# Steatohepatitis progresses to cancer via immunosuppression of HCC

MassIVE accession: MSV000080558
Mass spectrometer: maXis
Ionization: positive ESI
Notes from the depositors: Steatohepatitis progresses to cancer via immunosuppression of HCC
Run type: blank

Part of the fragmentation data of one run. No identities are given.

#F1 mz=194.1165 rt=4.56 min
194.1145   100; 135.0464   33; 185.0248   19; 112.9959   12; 118.0989   10; 133.1001   9; 165.0066   8; 188.0219   8;
136.0039   8; 150.0155   7; 152.9719   7; 153.9756   7; 179.1161   7; 110.9755   7; 127.0494   7; 184.9895   7;
110.9093   6

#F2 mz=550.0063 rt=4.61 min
526.5082   100; 526.9990   53; 527.9933   42; 531.4929   42; 527.5023   38; 133.9714   27; 532.0058   22; 229.8280   21;
547.2896   20; 149.0129   18; 482.2865   18; 337.1388   17; 527.4040   17; 526.8254   16; 527.0393   16; 528.9698   15;
538.4993   15; 308.9060   15

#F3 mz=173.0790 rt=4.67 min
173.0789   100; 131.9299   17; 149.9398   11; 150.9686   10; 136.9345   9; 88.0156   8; 104.0098   8; 152.0048   7;
170.9746   7; 111.9831   6; 151.9337   6; 167.0107   4

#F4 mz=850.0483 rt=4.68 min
808.0025   100; 850.0412   47; 808.9910   14; 514.9475   13; 299.9309   12; 808.9076   12; 212.9125   11; 675.9850   11;
692.0724   11; 385.9488   10; 412.8578   10; 353.8105   9; 345.0669   9; 236.9553   9; 183.9508   8; 815.4105   8;
140.0623   8; 499.4077   8

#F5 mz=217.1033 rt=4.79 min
217.1047   100; 177.0142   11; 191.9737   10; 155.9659   9; 105.0302   8; 174.9547   8; 197.1199   8; 170.1209   8;
98.9785   7; 133.9280   7; 171.0522   7; 199.1717   7; 173.9842   6; 149.0090   5; 195.0069   5; 150.0936   4

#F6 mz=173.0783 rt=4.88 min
173.0785   100; 132.0029   21; 132.1006   19; 155.9750   18; 141.0755   15; 149.9817   13; 154.0834   13; 143.0733   11;
149.9629   11; 128.9771   10; 148.9762   8; 90.9029   7; 132.9349   5

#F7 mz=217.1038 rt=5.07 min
217.1030   100; 132.9566   23; 177.0085   20; 147.1254   12; 150.9695   12; 121.0020   11; 129.9816   10; 171.1219   10;
175.9954   10; 157.0055   9; 184.0988   9; 201.0185   8; 162.0961   8; 192.9520   8; 192.9894   8

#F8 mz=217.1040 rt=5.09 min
217.1053   100; 133.9737   18; 149.0143   15; 156.0590   12; 191.9733   12; 134.0156   11; 152.9852   11; 177.0014   11;
158.9957   10; 193.9340   10; 91.0568   9; 158.0343   9; 176.0185   8; 183.1694   8; 210.9843   8; 158.0778   6;
123.0755   6; 130.9994   6

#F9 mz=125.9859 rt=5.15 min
84.9611   100; 120.9809   14; 97.9955   13; 123.0215   12

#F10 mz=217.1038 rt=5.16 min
217.1066   100; 192.9918   19; 194.9823   16; 188.1220   15; 95.0857   13; 162.0317   12; 193.1232   11; 151.9408   11;
192.1271   11; 119.0018   10; 121.0766   10; 198.9859   9; 133.9280   9; 188.9946   9; 158.0147   8; 128.8783   6;
80.9474   5

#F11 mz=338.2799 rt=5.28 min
338.2791   100; 336.2288   16; 226.1539   15; 272.9882   12; 227.0389   11; 312.8889   11; 154.1279   10; 248.8891   10;
213.9905   10; 239.9738   10; 317.2031   10; 79.0215   9; 275.1944   9; 315.0064   9; 167.9352   8; 125.1243   7;
144.0839   7; 236.8829   6

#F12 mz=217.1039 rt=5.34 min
217.1023   100; 193.1395   21; 177.0097   17; 164.0254   13; 158.0132   13; 196.0692   12; 167.0283   12; 186.0919   10;
193.0809   10; 194.9834   10; 195.9574   10; 195.0226   10; 204.1534   10; 174.9958   10; 192.9765   10; 152.9681   9;
211.9858   9; 183.0180   8

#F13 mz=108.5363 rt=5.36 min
84.0160   100; 87.0045   97; 77.0011   89; 96.0103   81; 95.0100   65; 83.0000   62; 100.0833   38

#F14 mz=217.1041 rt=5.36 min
217.1039   100; 174.0501   13; 202.8659   12; 205.0520   11; 173.9865   10; 193.0112   9; 210.9823   9; 193.1281   8;
113.1320   8; 174.9940   8; 194.0195   7; 133.9184   7; 202.1455   7; 176.9856   7; 201.9787   7; 111.0452   7;
152.9735   7; 159.0358   6

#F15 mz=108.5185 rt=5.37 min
87.0043   100; 78.0024   58; 95.0135   45; 90.9031   41; 98.0131   25; 96.9980   18

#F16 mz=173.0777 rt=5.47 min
173.0784   100; 150.0146   49; 131.9276   27; 149.9413   17; 132.0034   14; 164.0748   13; 151.9673   11; 133.9746   11;
151.0169   10; 130.9687   9; 150.9723   8; 151.9398   8; 112.0315   7; 154.1075   4

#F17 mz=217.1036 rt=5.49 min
217.1043   100; 151.9377   12; 192.9903   12; 149.0084   11; 194.1218   11; 92.9017   9; 202.1374   9; 185.0274   8;
171.0232   8; 132.9464   7; 173.0765   7; 174.9476   7; 187.0739   7; 194.9907   6; 176.9668   6; 167.9329   4

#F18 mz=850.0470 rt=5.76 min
808.0027   100; 583.9710   13; 809.0036   13; 698.9654   13; 196.0864   12; 729.0452   9; 359.8818   8; 537.8932   8;
727.2332   8; 846.5544   8; 117.0745   8; 348.3881   8; 624.7676   8; 246.1013   7; 655.9961   7; 752.4810   7;
526.0235   7; 687.7112   7

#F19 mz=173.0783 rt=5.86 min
173.0783   100; 150.0107   33; 150.8965   15; 150.0786   14; 131.9346   13; 167.0184   12; 119.0511   11; 98.9842   9;
129.9817   9; 167.9524   9; 128.9808   8; 77.0077   8; 128.1104   7; 133.9237   6; 132.0029   6

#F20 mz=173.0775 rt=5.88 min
173.0787   100; 132.0052   22; 131.9307   13; 155.9670   11; 149.9486   10; 167.9547   9; 150.0139   7; 149.0002   6;
130.0626   5; 90.8922   5; 128.1071   5

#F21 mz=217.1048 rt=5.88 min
217.1057   100; 156.9871   14; 92.9046   10; 112.9932   10; 146.9936   10; 140.9904   9; 211.0224   9; 149.0179   8;
195.0220   8; 206.0094   8; 176.9556   8; 174.9826   7; 151.9808   7; 209.0484   7; 131.0017   7; 151.9371   6

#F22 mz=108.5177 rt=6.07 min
87.0041   100

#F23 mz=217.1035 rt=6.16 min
217.1027   100; 164.1476   16; 195.0142   11; 105.0318   11; 188.1257   9; 172.9821   9; 173.9821   8; 202.1397   8;
133.9212   7; 152.9821   7; 151.9358   6; 80.9468   6; 177.0077   5

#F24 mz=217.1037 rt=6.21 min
217.1057   100; 193.0204   17; 177.0031   15; 176.0716   13; 157.8106   12; 192.9613   12; 195.0180   11; 133.9198   10;
197.1114   9; 202.0334   9; 152.9799   8; 176.9448   8; 194.9775   7; 175.9273   7; 194.0348   7; 174.9568   6;
118.0719   4

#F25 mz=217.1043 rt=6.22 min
217.1020   100; 197.0825   13; 142.9611   10; 205.9978   9; 174.9409   8; 202.1346   8; 175.9892   7; 131.0010   7;
151.9358   7; 213.0342   7; 134.9252   6; 198.9691   6; 192.9645   5

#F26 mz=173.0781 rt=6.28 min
173.0754   100; 132.0023   33; 150.0126   17; 146.9979   8; 149.9680   7; 171.0114   7; 111.9838   6; 113.9612   6;
149.9444   6; 154.0824   5; 159.9607   4; 132.9696   3

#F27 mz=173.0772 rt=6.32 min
173.0771   100; 122.0181   13; 167.9506   13; 131.9367   11; 131.0005   9; 132.9582   9; 135.0070   9; 160.9900   9;
130.0588   8; 149.9421   8; 150.0126   8; 162.0107   7; 149.0116   7; 168.0050   6; 102.9482   6; 113.9455   6;
116.0067   6; 148.9841   6

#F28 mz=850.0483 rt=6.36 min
807.9956   100; 850.0503   22; 808.9979   20; 675.9777   11; 391.7790   9; 695.9900   9; 649.0699   8; 534.3896   7;
543.9553   7; 451.2119   6; 665.8187   6; 753.7104   6; 120.0787   6; 207.0054   6; 636.6409   6; 808.8946   6;
143.1186   6; 212.0996   6

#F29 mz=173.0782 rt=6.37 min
173.0780   100; 167.9746   25; 132.0050   21; 140.0326   11; 106.0650   11; 116.9265   9; 161.0085   9; 109.9675   9;
150.0145   8; 151.9461   8; 167.9515   8; 119.9542   7; 149.0056   6; 78.0102   6; 163.0144   6

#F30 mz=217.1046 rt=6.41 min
217.1036   100; 169.9532   14; 130.9895   12; 193.1375   11; 205.0428   11; 112.9909   11; 84.9936   10; 151.9407   10;
122.0296   10; 148.0531   10; 158.0955   10; 213.9679   9; 193.0161   9; 111.1130   8; 174.9368   7; 212.9674   7;
177.0032   6; 211.1351   6

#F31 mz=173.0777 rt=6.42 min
173.0786   100; 149.9346   21; 150.0188   14; 170.0890   12; 141.9647   11; 90.9078   9; 131.9305   8; 139.0178   8;
88.0132   7; 130.0627   7; 119.0321   6; 122.0228   6; 140.9729   6; 148.9160   6; 117.9350   5; 153.9791   5;
130.9668   5; 149.1291   4

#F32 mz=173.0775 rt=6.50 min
173.0780   100; 131.9289   39; 131.0270   17; 132.0082   17; 129.0627   17; 150.0136   17; 108.9132   15; 155.9244   14;
140.9458   14; 110.9746   11; 151.9786   8; 132.9064   8; 161.8382   6; 150.9847   5

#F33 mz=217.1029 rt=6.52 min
217.1044   100; 131.0024   18; 149.0122   13; 202.1419   12; 183.0021   11; 174.9627   11; 152.9783   11; 153.1291   11;
176.9529   10; 157.0280   10; 166.1689   9; 110.0747   8; 195.0195   8; 111.1155   7; 133.9272   6

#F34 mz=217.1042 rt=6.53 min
217.1033   100; 177.0162   11; 123.9840   8; 157.1393   8; 149.9720   7; 93.9847   7; 143.9981   6; 165.0029   6;
199.0427   6; 91.0537   6; 192.9663   6; 133.9309   5; 135.9246   5; 153.9327   5; 142.9608   4; 194.9821   4;
145.0179   4; 191.1356   4

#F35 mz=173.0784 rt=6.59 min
173.0759   100; 150.0135   33; 159.9482   13; 131.9323   13; 132.0030   13; 133.9339   12; 99.0037   11; 119.0268   11;
158.9956   11; 132.9627   11; 167.9741   11; 153.1231   8; 90.9027   7; 149.9400   6

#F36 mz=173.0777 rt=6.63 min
173.0762   100; 131.9271   25; 131.9993   18; 131.0675   15; 148.0022   15; 150.0136   15; 122.0240   13; 129.9407   12;
131.9527   12; 149.9398   12; 125.9668   11; 132.8975   11; 130.0587   10; 147.9838   10; 169.9487   7; 161.1338   6;
132.9621   5

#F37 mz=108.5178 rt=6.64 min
77.9973   100; 87.0039   94; 81.0320   60; 96.0137   31

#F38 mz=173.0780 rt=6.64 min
173.0772   100; 150.0145   17; 87.0060   14; 125.9923   11; 104.0102   11; 151.9478   9; 110.0088   8; 149.9419   8;
153.0186   7; 140.9402   7; 130.0556   6; 131.9909   5; 131.9279   4

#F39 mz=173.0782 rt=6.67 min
173.0784   100; 132.0016   25; 150.0124   23; 149.9456   21; 131.9290   18; 131.0656   12; 163.0518   11; 113.9332   11;
137.0565   10; 118.9841   10; 163.9687   8; 150.9697   8; 158.9987   8; 139.9425   8; 167.0213   8

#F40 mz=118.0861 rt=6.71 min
118.0879   100; 86.0190   17; 94.9430   13; 98.0209   9

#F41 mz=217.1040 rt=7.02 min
217.1024   100; 151.9483   21; 135.9165   20; 173.9722   19; 201.1159   16; 154.9324   12; 186.0292   12; 134.9942   10;
140.9945   10; 202.1356   10; 134.8914   9; 149.0040   9; 192.9864   9; 159.9311   9; 195.0108   9; 133.9277   8;
143.9107   8; 198.0029   8

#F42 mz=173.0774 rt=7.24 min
173.0789   100; 150.0163   18; 127.0730   17; 133.9336   16; 132.0019   13; 144.9644   12; 149.9725   12; 148.9740   12;
154.9658   12; 149.9399   11; 157.1156   10; 153.9444   9; 145.9202   7

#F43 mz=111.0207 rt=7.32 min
88.0053   100; 87.0049   65; 100.0125   35; 97.0104   29; 99.0121   28; 106.0165   26; 88.0246   21; 78.0014   17;
78.9979   17; 75.0111   13; 97.0314   12; 105.0091   8; 108.0200   8; 90.0063   7; 88.9519   5

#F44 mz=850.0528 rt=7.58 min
807.9949   100; 850.0518   33; 808.9958   27; 655.9610   12; 704.5898   11; 821.6349   10; 232.9232   10; 299.9261   10;
780.7532   9; 195.0766   8; 216.8830   8; 390.0635   8; 136.0692   8; 687.9915   8; 705.0270   8; 572.7548   7;
683.6428   7; 713.6769   7

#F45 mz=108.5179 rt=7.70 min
95.0005   100; 105.0303   93; 87.0012   59

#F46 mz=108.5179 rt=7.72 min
87.0040   100; 98.0118   72; 96.0325   47; 96.0095   41; 99.0150   34; 97.9514   15

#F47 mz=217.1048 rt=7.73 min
217.1023   100; 135.9256   16; 133.9318   15; 197.0434   13; 98.9938   12; 133.9633   9; 116.9698   8; 192.9579   7;
192.9805   7; 177.0188   7; 151.9705   6; 176.9561   6; 177.0063   6; 174.9495   5

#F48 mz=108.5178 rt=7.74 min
96.0076   100; 84.0153   50; 101.0100   49; 77.0011   46; 88.0073   46; 87.0036   42; 86.0116   41; 78.0010   36;
93.0682   32

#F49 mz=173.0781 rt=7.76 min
173.0794   100; 131.9288   39; 149.9432   26; 167.9692   20; 153.9594   17; 125.9881   16; 133.9283   16; 102.9502   14;
144.0895   14; 126.0428   11; 116.9241   9; 154.9651   9; 120.9763   9; 112.9326   8; 150.0118   8; 90.9031   7;
133.0365   5

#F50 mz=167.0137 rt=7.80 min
143.9951   100; 125.9855   55; 84.9597   43; 126.0312   14; 152.0619   14; 162.0083   13; 126.9677   12; 125.9630   11;
149.0193   11; 102.9667   10; 101.9497   8; 144.9746   5

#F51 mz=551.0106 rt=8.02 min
527.9890   100; 526.9998   51; 538.5005   22; 228.9048   21; 537.0076   20; 433.9395   19; 539.4968   18; 540.5003   18;
115.9598   17; 302.0960   17; 487.7238   17; 537.5345   17; 482.9839   16; 529.9951   16; 400.4278   15; 471.9967   15;
472.9015   15; 526.4869   15

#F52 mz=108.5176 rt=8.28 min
87.0039   100; 96.0097   56; 89.0090   17; 85.0053   14

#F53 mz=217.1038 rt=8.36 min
217.1039   100; 177.0062   26; 135.9243   22; 157.8917   13; 151.9435   11; 164.1491   11; 195.0245   10; 76.9288   10;
164.0934   10; 178.9471   10; 188.0756   10; 210.9859   10; 193.0003   9; 135.9675   8; 174.9922   8; 159.0000   7;
174.9355   7; 201.1735   7

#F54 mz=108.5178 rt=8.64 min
76.9987   100; 87.0023   100; 99.0121   97; 86.0076   67; 97.9538   67

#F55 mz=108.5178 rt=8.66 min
98.5121   100; 96.0093   17; 89.5078   15; 97.4773   12; 87.0028   10; 98.3060   5

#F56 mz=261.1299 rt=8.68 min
261.1277   100; 259.1147   11; 201.9235   7; 234.9198   7; 194.0397   7; 237.8971   7; 236.8878   6; 198.1429   6;
221.9807   6; 125.0322   6; 128.9879   6; 203.1212   5; 179.9599   5; 200.9718   5; 118.0596   5; 213.9627   5;
158.0138   5; 178.9848   5

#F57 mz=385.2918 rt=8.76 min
385.2916   100; 189.1655   8; 350.3987   8; 342.9140   7; 149.0190   6; 341.3625   6; 303.0413   6; 311.8712   6;
340.9048   6; 368.7846   6; 192.9266   5; 245.9777   5; 264.8524   4; 222.1021   4; 341.8037   4; 383.2876   4;
198.9980   3

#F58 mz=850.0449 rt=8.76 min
807.9996   100; 850.0460   47; 808.9932   36; 675.9893   14; 299.0529   12; 847.4087   12; 352.1036   12; 405.0568   11;
605.7944   11; 755.9315   11; 478.8459   11; 714.1468   10; 355.2263   10; 676.7012   10; 677.0048   10; 317.0586   10;
754.8882   10; 186.0745   9

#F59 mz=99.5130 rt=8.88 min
97.0103   100; 88.0062   72; 87.0057   29; 77.9994   27; 78.9979   22

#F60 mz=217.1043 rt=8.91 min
217.1029   100; 174.9585   20; 133.9278   16; 151.9410   15; 149.0125   13; 135.9251   11; 131.0002   9; 81.0720   9;
133.9646   8; 176.9082   8; 192.9109   8; 132.9546   8; 192.9773   7; 177.0022   7; 184.0106   7; 194.9700   7;
85.8708   6; 141.0007   6
